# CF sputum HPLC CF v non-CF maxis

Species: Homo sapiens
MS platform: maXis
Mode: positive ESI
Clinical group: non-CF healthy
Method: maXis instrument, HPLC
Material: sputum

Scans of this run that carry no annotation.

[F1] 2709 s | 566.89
{"peaks": {"158.96": 414, "226.95": 999, "227.95": 109, "228.95": 61, "311.24": 41, "564.38": 42, "565.29": 53}}

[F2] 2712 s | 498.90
{"peaks": {"71.85": 54, "90.98": 145, "120.65": 49, "156.14": 57, "158.96": 999, "159.00": 49, "159.97": 67, "188.03": 52, "207.09": 49, "226.95": 655, "298.91": 57, "366.91": 49, "396.32": 57, "461.25": 49, "495.58": 52}}

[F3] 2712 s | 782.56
{"peaks": {"113.35": 68, "122.10": 79, "146.98": 241, "164.99": 73, "184.07": 999, "185.07": 94, "192.12": 68, "201.63": 73, "226.95": 159, "313.28": 71, "362.93": 91, "379.31": 68, "379.90": 71, "493.11": 68, "577.52": 144, "599.50": 135, "600.49": 106, "666.49": 68, "723.49": 200, "724.50": 167, "757.56": 71, "782.56": 273}}

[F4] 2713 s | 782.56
{"peaks": {"86.66": 83, "118.00": 74, "146.98": 341, "158.97": 71, "163.02": 74, "174.94": 65, "183.84": 80, "184.07": 999, "185.07": 101, "226.14": 65, "226.95": 221, "363.29": 65, "387.30": 65, "430.92": 255, "504.38": 89, "599.50": 200, "600.51": 181, "666.49": 71, "723.49": 261, "724.51": 114, "779.55": 68, "782.56": 215}}

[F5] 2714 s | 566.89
{"peaks": {"90.98": 103, "158.96": 388, "226.95": 999, "430.91": 49}}

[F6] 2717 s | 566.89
{"peaks": {"158.96": 343, "159.97": 105, "226.95": 999, "311.29": 58}}

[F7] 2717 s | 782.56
{"peaks": {"56.67": 62, "64.06": 50, "90.97": 55, "106.95": 50, "108.90": 64, "119.09": 57, "146.98": 268, "147.98": 59, "167.99": 55, "184.07": 999, "226.95": 216, "265.97": 52, "430.95": 52, "441.25": 74, "509.21": 57, "578.51": 66, "599.49": 159, "600.51": 97, "601.50": 69, "723.49": 233, "780.56": 57, "782.57": 204}}

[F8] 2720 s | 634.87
{"peaks": {"158.96": 195, "226.95": 999, "227.95": 53, "294.94": 59, "362.92": 111, "430.91": 67}}

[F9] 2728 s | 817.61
{"peaks": {"95.06": 73, "146.98": 104, "158.96": 61, "167.99": 88, "184.07": 488, "185.07": 81, "226.95": 127, "294.94": 73, "316.07": 104, "350.23": 81, "362.92": 342, "401.94": 73, "474.94": 73, "746.48": 65, "746.54": 104, "748.54": 73, "756.50": 108, "779.54": 85, "785.51": 77, "814.58": 96, "814.63": 81, "817.61": 999}}

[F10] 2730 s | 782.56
{"peaks": {"84.79": 51, "146.77": 63, "146.98": 239, "166.98": 51, "177.09": 94, "184.07": 999, "185.07": 112, "226.95": 140, "265.25": 77, "284.92": 56, "310.92": 61, "311.02": 56, "362.92": 112, "430.91": 80, "431.92": 89, "577.51": 82, "599.49": 131, "600.50": 59, "721.52": 59, "723.48": 56, "779.53": 63, "782.57": 236}}

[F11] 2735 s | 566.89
{"peaks": {"90.98": 43, "158.96": 335, "226.95": 999, "227.95": 118}}

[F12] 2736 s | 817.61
{"peaks": {"132.99": 95, "146.98": 91, "157.08": 87, "158.97": 91, "184.07": 157, "185.08": 95, "226.95": 289, "271.05": 78, "362.92": 305, "430.91": 83, "438.18": 91, "439.18": 99, "621.47": 95, "746.52": 145, "747.50": 153, "757.57": 111, "804.55": 66, "813.49": 83, "814.52": 83, "815.54": 74, "817.60": 999, "817.77": 78}}

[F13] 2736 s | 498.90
{"peaks": {"67.88": 60, "90.98": 196, "148.93": 46, "158.93": 48, "158.96": 999, "159.98": 55, "177.09": 62, "205.97": 53, "225.92": 55, "226.95": 493, "227.95": 43, "338.28": 46, "496.58": 77, "497.34": 48}}

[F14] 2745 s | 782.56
{"peaks": {"122.00": 40, "123.12": 44, "146.98": 304, "158.96": 44, "184.07": 999, "220.17": 42, "226.95": 102, "242.92": 47, "262.25": 46, "333.95": 42, "362.92": 87, "394.32": 44, "430.91": 64, "519.18": 46, "577.51": 57, "579.51": 40, "599.51": 78, "600.51": 40, "717.56": 42, "723.49": 170, "756.54": 57, "782.57": 137}}

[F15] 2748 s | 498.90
{"peaks": {"61.19": 53, "78.57": 56, "90.76": 53, "90.98": 225, "158.96": 999, "159.97": 160, "226.95": 693, "227.95": 109, "260.25": 53, "464.25": 53}}

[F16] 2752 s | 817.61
{"peaks": {"146.98": 80, "158.96": 90, "167.99": 90, "184.08": 200, "185.08": 93, "226.95": 333, "242.93": 63, "294.93": 70, "362.93": 166, "363.26": 67, "430.91": 137, "434.88": 67, "488.37": 70, "498.90": 57, "746.51": 117, "747.49": 47, "755.50": 63, "756.54": 47, "814.50": 70, "817.61": 999}}

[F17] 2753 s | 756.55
{"peaks": {"127.93": 45, "146.98": 999, "147.98": 65, "158.97": 78, "184.07": 765, "185.08": 105, "208.95": 44, "226.95": 192, "239.23": 65, "352.89": 44, "441.23": 94, "500.30": 69, "551.50": 136, "552.51": 65, "553.53": 44, "573.48": 643, "574.47": 172, "575.48": 80, "697.47": 591, "698.48": 216, "699.49": 87, "756.55": 778}}

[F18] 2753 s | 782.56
{"peaks": {"146.98": 228, "158.97": 44, "184.07": 999, "186.08": 61, "226.95": 61, "430.91": 56, "597.49": 65, "599.49": 71, "600.51": 58, "723.49": 103, "724.49": 78, "782.56": 121}}

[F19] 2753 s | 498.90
{"peaks": {"49.56": 59, "90.98": 111, "103.77": 54, "114.11": 59, "158.70": 51, "158.96": 999, "159.97": 84, "161.05": 51, "226.95": 770, "228.95": 81, "303.20": 73, "308.26": 51, "351.18": 62, "362.92": 54, "366.90": 46, "381.27": 40, "496.58": 86}}

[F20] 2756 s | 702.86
{"peaks": {"158.96": 83, "184.07": 999, "185.07": 51, "226.95": 451, "294.94": 122, "313.29": 42, "337.27": 51, "339.29": 476, "340.29": 99, "341.29": 51, "362.92": 424, "364.26": 203, "365.26": 86, "430.91": 386, "462.30": 45, "561.52": 71, "562.55": 90, "566.87": 44, "702.54": 47}}

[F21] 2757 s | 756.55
{"peaks": {"86.09": 53, "131.24": 66, "146.98": 999, "147.99": 69, "153.18": 66, "164.99": 71, "184.07": 964, "226.95": 197, "239.24": 73, "284.94": 62, "294.94": 60, "362.93": 55, "478.33": 60, "551.50": 256, "552.50": 130, "573.49": 475, "574.49": 232, "697.47": 460, "697.58": 55, "698.47": 292, "699.48": 57, "756.55": 794}}

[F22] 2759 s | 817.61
{"peaks": {"69.07": 93, "146.98": 77, "158.96": 68, "174.94": 68, "184.08": 71, "185.08": 77, "226.95": 206, "362.92": 148, "363.93": 71, "378.92": 77, "430.92": 113, "432.94": 74, "436.91": 71, "448.20": 64, "566.92": 74, "567.90": 81, "746.48": 168, "747.51": 122, "756.49": 100, "756.56": 97, "815.54": 64, "817.60": 999}}

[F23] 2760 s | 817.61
{"peaks": {"136.11": 82, "146.99": 95, "158.96": 214, "184.07": 144, "216.93": 64, "226.95": 159, "266.96": 86, "280.29": 61, "301.22": 58, "362.93": 202, "364.93": 70, "430.91": 244, "438.32": 58, "451.25": 70, "746.49": 86, "747.50": 95, "755.49": 70, "757.55": 76, "813.53": 70, "815.58": 67, "817.51": 70, "817.61": 999}}

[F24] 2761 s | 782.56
{"peaks": {"50.94": 41, "125.00": 64, "146.98": 119, "176.14": 41, "184.07": 999, "185.08": 153, "226.95": 210, "242.92": 80, "265.95": 42, "430.91": 64, "430.96": 46, "498.90": 47, "599.50": 73, "723.50": 146, "724.49": 80, "782.56": 180}}

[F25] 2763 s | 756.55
{"peaks": {"146.98": 999, "147.99": 55, "158.97": 46, "167.06": 46, "184.07": 702, "185.08": 84, "206.06": 46, "226.95": 220, "242.92": 46, "430.90": 75, "441.23": 101, "478.33": 75, "551.50": 216, "552.51": 95, "573.48": 430, "574.49": 97, "575.48": 91, "697.47": 525, "698.48": 119, "699.48": 80, "725.53": 53, "756.55": 779}}

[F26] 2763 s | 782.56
{"peaks": {"146.98": 150, "184.07": 999, "185.07": 62, "362.93": 41, "599.51": 71, "600.49": 61, "723.49": 74, "724.49": 68, "782.56": 142}}

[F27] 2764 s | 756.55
{"peaks": {"81.98": 49, "123.71": 61, "146.98": 999, "147.99": 55, "153.33": 51, "164.99": 65, "184.07": 730, "216.92": 69, "226.95": 107, "362.93": 53, "401.94": 59, "478.32": 59, "500.31": 95, "551.50": 135, "552.51": 79, "573.48": 566, "574.48": 299, "666.48": 75, "697.48": 421, "698.48": 275, "699.48": 93, "756.55": 554}}

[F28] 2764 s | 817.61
{"peaks": {"158.96": 50, "184.07": 187, "185.09": 72, "226.95": 172, "242.92": 76, "279.25": 72, "294.95": 126, "362.92": 229, "377.20": 69, "393.29": 88, "430.91": 206, "469.92": 84, "514.89": 80, "546.36": 84, "566.88": 76, "631.49": 76, "746.50": 149, "755.48": 95, "756.51": 92, "814.54": 76, "817.60": 999, "817.82": 50}}

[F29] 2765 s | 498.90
{"peaks": {"86.09": 83, "90.98": 103, "125.00": 74, "147.03": 63, "153.01": 60, "158.96": 999, "159.03": 57, "159.78": 77, "159.97": 49, "162.94": 60, "226.95": 599, "227.26": 66, "227.96": 106, "228.95": 63, "230.93": 68, "231.94": 60, "250.25": 57, "329.21": 54, "495.58": 54, "497.33": 74}}

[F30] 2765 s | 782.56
{"peaks": {"146.98": 167, "158.97": 46, "184.07": 999, "185.07": 91, "226.95": 110, "362.92": 94, "599.50": 182, "600.50": 46, "666.50": 62, "723.49": 66, "724.50": 74, "757.56": 42, "782.55": 171}}
